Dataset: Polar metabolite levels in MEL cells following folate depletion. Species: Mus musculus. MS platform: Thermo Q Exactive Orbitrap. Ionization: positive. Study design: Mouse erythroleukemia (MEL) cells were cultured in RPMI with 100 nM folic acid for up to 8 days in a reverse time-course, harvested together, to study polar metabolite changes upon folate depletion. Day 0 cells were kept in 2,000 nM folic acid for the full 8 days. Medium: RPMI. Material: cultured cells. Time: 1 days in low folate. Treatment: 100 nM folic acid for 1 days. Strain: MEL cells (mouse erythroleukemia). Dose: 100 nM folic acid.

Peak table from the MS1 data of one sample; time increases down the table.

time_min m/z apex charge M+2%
10.98 219.005 2.0e5 - -
10.98 339.345 2.0e5 - -
10.98 184.082 2.0e5 - -
10.98 768.031 1.7e5 - -
10.98 136.931 1.7e5 - -
10.98 706.224 1.7e5 - -
10.98 935.032 1.6e5 - -
10.98 618.198 1.5e5 - -
10.98 649.971 1.4e5 - -
10.98 549.941 1.3e5 - -
10.98 508.064 1.2e5 - -
10.98 679.969 1.2e5 - -
10.98 152.070 1.2e5 - -
10.98 447.066 1.1e5 - -
10.98 508.305 1.1e5 - -
10.98 301.070 1.0e5 - -
10.98 262.139 1.0e5 - -
10.98 786.599 9.9e4 - -
10.98 230.042 9.3e4 - -
10.98 293.991 8.9e4 - -
10.98 212.164 8.7e4 - -
10.98 195.968 7.9e4 - -
10.98 116.053 7.5e4 - -
10.98 82.014 7.1e4 - -
10.98 790.002 6.8e4 - -
11.00 340.010 7.0e4 - -
11.02 560.924 6.5e5 - -
11.02 276.195 6.2e5 1 -
11.02 139.018 5.9e5 - -
11.02 239.139 5.8e5 - -
11.02 291.047 5.2e5 1 -
11.02 194.084 3.8e5 - -
11.02 525.029 3.7e5 1 -
11.02 601.952 3.4e5 - -
11.02 567.969 3.0e5 - -
11.02 237.015 2.7e5 - -
11.02 563.960 2.1e5 - -
11.02 300.645 1.8e5 2 -
11.02 140.997 1.5e5 - -
11.02 463.097 1.4e5 - -
11.02 168.138 1.4e5 - -
11.02 126.999 1.3e5 - -
11.02 726.011 1.3e5 - -
11.02 229.199 1.3e5 - -
11.02 611.976 1.3e5 - -
11.02 227.115 1.2e5 - -
11.02 245.076 1.2e5 - -
11.02 186.149 1.1e5 - -
11.02 313.175 1.1e5 - -
11.02 318.081 1.1e5 - -
11.02 198.097 1.0e5 - -
11.02 130.933 1.0e5 - -
11.02 301.169 9.6e4 - -
11.02 269.211 8.4e4 - -
11.02 507.690 8.4e4 - -
11.02 507.622 7.6e4 - -
11.02 608.946 7.3e4 - -
11.02 290.269 7.2e4 - -
11.02 746.603 7.1e4 - -
11.02 465.983 6.9e4 - -
11.02 342.102 6.9e4 - -
11.02 213.094 6.8e4 - -
11.02 254.175 6.8e4 - -
11.02 277.179 6.7e4 - -
11.02 336.326 5.8e4 - -
11.04 445.105 8.4e4 - -
11.04 509.044 8.2e4 - -
11.04 509.035 6.3e4 - -
11.06 567.931 3.1e5 - -
11.06 195.123 2.4e5 - -
11.06 794.058 1.9e5 - -
11.06 230.065 1.8e5 - -
11.06 276.155 1.6e5 - -
11.06 155.107 8.6e4 - -
11.06 508.075 8.0e4 - -
11.06 182.024 7.9e4 - -
11.06 706.369 7.6e4 - -
11.06 366.037 7.3e4 - -
11.06 281.174 6.8e4 - -
11.06 370.097 6.4e4 - -
11.06 142.086 6.2e4 - -
11.10 309.045 1.8e5 - -
11.10 426.091 9.4e4 - -
11.10 170.117 8.9e4 - -
11.10 195.088 6.5e4 - -
11.10 410.025 6.1e4 - -
11.10 732.552 5.7e4 - -
11.11 304.161 1.8e5 - -
11.11 349.197 6.0e4 - -
11.13 205.082 6.3e5 - -
11.13 423.117 2.1e5 1 -
11.13 244.190 2.1e5 - -
11.13 450.018 1.5e5 - -
11.13 124.087 1.5e5 - -
11.13 97.029 1.4e5 - -
11.13 198.112 9.0e4 - -
11.13 288.253 7.6e4 - -
11.13 419.035 6.7e4 - -
11.13 172.097 6.5e4 - -
11.13 424.040 6.1e4 - -
11.15 347.167 1.1e5 - -
11.17 529.987 3.6e5 - -
11.17 441.110 2.4e5 1 -
11.17 247.093 2.2e5 - -
11.17 567.061 1.9e5 - -
11.17 178.950 1.5e5 - -
11.17 426.991 1.2e5 - -
11.17 912.003 1.1e5 - -
11.17 151.096 1.0e5 - -
11.17 121.966 6.1e4 - -
11.19 328.019 1.2e5 - -
11.21 195.977 5.2e5 - -
11.21 176.037 2.6e5 - -
11.21 384.403 1.8e5 - -
11.23 364.171 1.6e5 - -
11.25 284.196 5.4e5 - -
11.25 344.108 4.5e5 1 -
11.25 589.044 3.8e5 1 -
11.25 274.014 2.5e5 - -
11.25 423.039 2.1e5 - -
11.25 226.055 1.1e5 - -
11.25 426.047 1.0e5 - -
11.25 428.107 9.8e4 - -
11.25 177.087 9.0e4 - -
11.25 611.024 7.6e4 - -
11.25 212.087 7.3e4 - -
11.25 149.064 6.7e4 - -
11.25 487.106 6.0e4 - -
11.27 372.544 2.8e5 2 -
11.29 303.047 7.2e5 1 2
11.29 319.113 3.0e5 1 -
11.29 308.065 2.2e5 1 -
11.29 139.050 1.6e5 - -
11.29 252.992 9.1e4 - -
11.29 212.091 8.9e4 - -
11.29 173.056 8.5e4 - -
11.31 364.065 1.2e5 - -
11.31 343.039 7.4e4 - -
11.33 213.048 5.8e4 - -
11.35 350.155 2.2e5 1 -
11.35 321.057 1.6e5 - -
11.37 305.097 2.2e5 - -
11.37 175.144 1.3e5 - -
11.37 289.114 1.3e5 - -
11.37 369.080 8.5e4 - -
11.37 134.045 6.6e4 - -
11.37 260.052 6.4e4 - -
11.37 327.079 5.9e4 - -
11.37 120.065 5.8e4 - -
11.38 333.058 3.6e5 - -
11.38 284.022 6.2e4 - -
11.40 207.005 5.7e5 - -
11.40 559.199 2.8e5 1 -
11.40 109.028 6.8e4 - -
11.40 304.024 6.3e4 - -
11.42 366.069 3.6e5 1 -
11.42 306.094 1.5e5 - -
11.42 521.066 1.2e5 - -
11.42 298.992 9.2e4 - -
11.44 449.077 3.4e5 1 6
11.44 98.984 2.1e5 - -
11.44 430.098 1.9e5 - -
11.44 177.050 1.1e5 - -
11.44 340.010 1.1e5 - -
11.44 383.096 1.0e5 1 -
11.44 453.084 9.9e4 1 -
11.44 543.048 7.7e4 - -
11.44 305.000 7.1e4 - -
11.44 156.990 7.0e4 - -
11.44 185.092 6.9e4 - -
11.48 140.995 1.7e5 - -
11.48 208.982 1.0e5 - -
11.50 548.058 5.7e4 - -
11.52 484.276 4.5e5 1 -
11.52 404.025 3.9e5 1 -
11.52 277.103 3.0e5 1 -
11.52 492.062 2.7e5 1 -
11.52 351.068 2.4e5 1 -
11.52 204.027 9.7e4 - -
11.52 252.144 6.9e4 - -
11.52 334.035 6.0e4 - -
11.56 262.139 7.7e4 - -
11.56 153.051 6.2e4 - -
11.56 154.061 5.8e4 - -
11.60 290.145 5.2e5 - -
11.60 313.063 6.8e4 - -
11.62 291.082 1.3e5 - -
11.64 263.087 2.5e5 1 -
11.64 329.145 1.8e5 1 -
11.64 336.140 1.2e5 - -
11.64 636.228 7.9e4 - -
11.64 374.155 6.5e4 - -
11.66 433.113 7.9e4 - -
11.66 360.140 7.8e4 - -
11.68 142.948 8.3e4 - -
11.72 489.965 5.3e5 1 13
11.72 180.086 3.9e5 - -
11.72 119.090 2.7e5 - -
11.72 286.103 2.3e5 - -
11.72 505.943 1.8e5 - -
